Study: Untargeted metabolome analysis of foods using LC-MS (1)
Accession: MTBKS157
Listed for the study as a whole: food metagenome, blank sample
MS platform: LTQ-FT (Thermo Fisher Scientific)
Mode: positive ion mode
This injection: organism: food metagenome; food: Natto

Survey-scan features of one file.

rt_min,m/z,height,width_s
43.43,530.778,3.4e5,11
43.43,778.400,2.8e5,14
43.43,572.335,2.5e5,15
43.43,789.221,2.0e5,10
43.45,1143.730,4.1e5,10
43.45,546.330,2.7e5,11
43.48,475.296,3.1e5,15
43.48,690.557,3.0e5,16
43.48,512.345,2.4e5,18
43.48,789.204,2.1e5,10
43.48,1117.557,2.0e5,15
43.50,445.303,2.2e5,14
43.52,604.335,7.6e5,14
43.52,645.326,2.4e5,12
43.55,690.581,3.2e5,7
43.55,613.852,2.9e5,8
43.55,789.233,2.3e5,8
43.55,552.469,1.9e5,5
43.57,544.278,5.9e5,17
43.57,679.870,4.2e5,12
43.57,888.964,2.3e5,15
43.57,723.442,2.2e5,17
43.57,798.573,2.2e5,12
43.57,571.278,2.0e5,15
43.59,376.223,5.3e5,21
43.59,679.871,4.8e5,14
43.59,415.234,4.1e5,19
43.59,663.373,3.4e5,14
43.59,760.426,2.9e5,12
43.59,433.245,2.7e5,21
43.61,613.865,1.9e5,7
43.64,690.562,2.8e5,23
43.64,930.517,2.2e5,15
43.66,1269.617,2.0e5,14
43.68,571.383,5.7e5,11
43.68,665.425,3.8e5,22
43.68,613.822,3.2e5,22
43.68,789.196,2.3e5,11
43.68,552.439,1.9e5,43
43.68,659.399,1.9e5,19
